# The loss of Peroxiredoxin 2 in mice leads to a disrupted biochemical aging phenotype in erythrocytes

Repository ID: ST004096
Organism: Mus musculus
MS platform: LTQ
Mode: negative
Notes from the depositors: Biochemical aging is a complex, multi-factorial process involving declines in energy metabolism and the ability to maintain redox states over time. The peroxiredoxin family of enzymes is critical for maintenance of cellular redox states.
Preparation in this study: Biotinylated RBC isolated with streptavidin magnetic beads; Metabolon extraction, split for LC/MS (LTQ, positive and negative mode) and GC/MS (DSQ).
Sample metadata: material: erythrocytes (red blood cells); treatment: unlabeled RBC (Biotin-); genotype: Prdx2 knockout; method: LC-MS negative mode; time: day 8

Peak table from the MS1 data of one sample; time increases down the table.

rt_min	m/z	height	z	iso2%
4.60	467.7	1.5e3	-	-
4.60	429.7	1.4e3	-	-
4.60	730.0	1.4e3	1	-
4.60	369.2	1.3e3	-	-
4.61	673.1	3.3e3	1	-
4.61	418.6	3.3e3	-	-
4.61	321.4	3.0e3	-	-
4.61	336.0	2.6e3	-	-
4.61	343.1	2.3e3	-	-
4.61	386.8	2.2e3	-	-
4.61	526.4	1.7e3	-	-
4.61	676.2	1.7e3	-	-
4.61	469.4	1.7e3	-	-
4.61	292.3	1.6e3	-	-
4.61	288.8	1.5e3	-	-
4.61	523.3	1.4e3	-	-
4.61	262.2	2.7e3	-	-
4.61	632.1	2.7e3	-	-
4.61	460.8	2.2e3	-	-
4.61	367.0	1.7e3	-	-
4.61	448.7	1.5e3	-	-
4.61	431.0	1.4e3	-	-
4.61	470.0	1.4e3	-	-
4.61	441.9	1.3e3	-	-
4.61	514.5	1.3e3	-	-
4.62	396.0	2.0e3	-	-
4.62	591.5	1.6e3	-	-
4.62	535.1	1.4e3	-	-
4.63	242.4	4.7e3	-	-
4.63	443.1	1.8e3	-	-
4.63	300.4	1.7e3	-	-
4.63	384.0	1.6e3	-	-
4.63	644.8	1.5e3	1	-
4.63	410.9	1.5e3	-	-
4.63	428.8	1.4e3	-	-
4.63	472.6	1.4e3	-	-
4.63	664.0	1.4e3	-	-
4.63	873.0	1.3e3	-	-
4.64	326.8	2.7e3	-	-
4.64	858.9	2.6e3	-	-
4.64	710.2	2.0e3	-	-
4.64	606.5	1.6e3	-	-
4.64	337.8	1.5e3	-	-
4.64	471.7	2.3e3	-	-
4.64	251.9	1.9e3	-	-
4.64	603.7	1.7e3	-	-
4.64	324.7	1.6e3	-	-
4.64	478.3	1.6e3	-	-
4.64	323.3	1.6e3	-	-
4.64	391.0	1.5e3	-	-
4.65	377.0	5.4e3	-	-
4.65	329.2	5.3e3	-	-
4.65	398.8	2.4e3	-	-
4.65	156.2	2.3e3	-	-
4.65	421.0	1.8e3	-	-
4.65	498.5	1.7e3	1	-
4.65	483.4	1.6e3	-	-
4.65	672.4	1.4e3	-	-
4.66	266.4	7.0e3	-	-
4.66	587.6	2.3e3	-	-
4.66	588.8	2.1e3	-	-
4.66	302.4	2.1e3	-	-
4.66	406.8	2.0e3	-	-
4.66	434.4	1.7e3	-	-
4.66	764.4	1.7e3	1	-
4.66	585.4	1.5e3	-	-
4.66	452.2	1.5e3	-	-
4.66	631.4	1.5e3	-	-
4.66	505.5	1.4e3	-	-
4.66	609.5	1.4e3	-	-
4.66	559.6	1.3e3	-	-
4.67	298.3	2.4e3	-	-
4.67	552.6	2.4e3	1	-
4.67	474.9	2.4e3	-	-
4.67	501.6	2.2e3	-	-
4.67	413.0	2.2e3	-	-
4.67	596.9	2.0e3	1	-
4.67	518.5	1.9e3	-	-
4.67	110.2	1.8e3	-	-
4.67	340.7	1.7e3	-	-
4.67	556.0	1.7e3	-	-
4.67	531.0	1.7e3	-	-
4.67	408.6	1.4e3	-	-
4.67	651.6	1.4e3	-	-
4.67	122.4	1.2e4	-	-
4.67	404.3	2.5e3	-	-
4.67	251.4	2.5e3	-	-
4.67	671.3	2.2e3	-	-
4.67	450.7	2.0e3	-	-
4.67	489.8	1.9e3	-	-
4.67	415.3	1.7e3	-	-
4.67	626.3	1.7e3	-	-
4.67	463.0	1.4e3	-	-
4.67	420.0	1.4e3	-	-
4.67	531.8	1.4e3	-	-
4.68	265.3	4.3e3	-	-
4.68	372.5	3.8e3	-	-
4.68	355.1	2.8e3	-	-
4.68	434.8	2.6e3	-	-
4.68	461.1	2.1e3	-	-
4.68	590.2	2.0e3	-	-
4.68	543.3	1.6e3	-	-
4.68	746.4	1.5e3	-	-
4.68	610.5	1.4e3	-	-
4.68	739.6	1.4e3	-	-
4.68	560.0	1.3e3	-	-
4.68	688.8	1.3e3	-	-
4.69	288.9	1.5e4	1	-
4.69	331.4	2.8e3	-	-
4.69	602.8	2.0e3	-	-
4.69	345.7	1.8e3	-	-
4.69	486.6	1.7e3	-	-
4.69	700.7	1.7e3	-	-
4.69	421.4	1.7e3	-	-
4.69	274.2	1.6e3	-	-
4.69	482.1	1.6e3	-	-
4.69	540.7	1.6e3	-	-
4.69	645.0	1.4e3	-	-
4.70	419.2	1.7e3	-	-
4.70	524.1	1.1e4	1	-
4.70	440.5	5.6e3	-	-
4.70	328.7	4.4e3	-	-
4.70	315.3	3.5e3	-	-
4.70	546.1	2.1e3	-	-
4.70	527.0	1.4e3	-	-
4.70	337.1	1.4e3	-	-
4.70	680.5	1.3e3	-	-
4.71	322.6	2.2e3	-	-
4.71	430.5	1.5e3	-	-
4.71	630.5	1.4e3	-	-
4.71	775.6	1.4e3	1	-
4.71	667.0	1.4e3	-	-
4.71	498.1	1.3e3	-	-
4.72	331.1	7.1e3	-	-
4.72	325.0	2.3e3	-	-
4.72	504.3	2.3e3	-	-
4.72	432.9	2.3e3	-	-
4.72	258.4	2.1e3	-	-
4.72	542.7	1.7e3	-	-
4.72	515.5	1.6e3	-	-
4.72	492.8	1.5e3	-	-
4.72	383.0	1.4e3	-	-
4.72	248.2	1.3e3	-	-
4.73	436.8	3.4e3	-	-
4.73	480.1	2.5e3	-	-
4.73	433.4	2.3e3	-	-
4.73	341.1	2.1e3	-	-
4.73	432.6	2.1e3	-	-
4.73	437.8	2.0e3	-	-
4.73	368.7	2.0e3	-	-
4.73	458.8	1.7e3	-	-
4.73	613.6	1.7e3	-	-
4.73	379.9	1.5e3	-	-
4.73	286.8	3.7e3	-	-
4.73	350.8	2.5e3	-	-
4.73	437.1	2.1e3	-	-
4.73	263.2	1.9e3	-	-
4.73	340.4	1.5e3	-	-
4.73	523.0	1.4e3	-	-
4.74	271.3	3.5e3	-	-
4.74	542.2	2.3e3	-	-
4.74	500.1	1.8e3	-	-
4.74	326.3	1.8e3	-	-
4.74	260.4	1.7e3	-	-
4.74	646.1	1.7e3	-	-
4.74	545.8	1.5e3	-	-
4.74	415.7	1.4e3	-	-
4.74	675.6	1.4e3	-	-
4.74	287.8	1.4e3	-	-
4.74	395.4	1.4e3	-	-
4.74	383.8	1.4e3	-	-
4.75	194.4	2.7e3	-	-
4.75	540.4	2.1e3	-	-
4.75	563.9	1.6e3	-	-
4.75	429.4	1.5e3	-	-
4.75	517.7	1.4e3	-	-
4.75	606.0	1.3e3	-	-
4.76	418.4	4.7e3	-	-
4.76	592.0	3.0e3	-	-
4.76	477.6	2.1e3	-	-
4.76	348.4	2.1e3	-	-
4.76	511.6	1.5e3	-	-
4.76	292.0	1.4e3	-	-
4.76	460.1	1.4e3	-	-
4.76	507.8	1.3e3	-	-
4.76	564.5	2.1e3	-	-
4.76	607.1	1.7e3	-	-
4.76	546.6	1.7e3	-	-
4.76	594.5	1.7e3	-	-
4.76	552.6	1.6e3	-	-
4.76	444.8	1.6e3	-	-
4.76	452.9	1.5e3	-	-
4.76	497.8	1.4e3	-	-
4.76	532.1	1.4e3	-	-
4.76	663.9	1.3e3	-	-
4.77	266.4	5.5e3	-	-
4.77	312.5	5.2e3	-	-
4.77	264.5	3.1e3	-	-
4.77	343.1	2.5e3	-	-
4.77	412.5	2.3e3	-	-
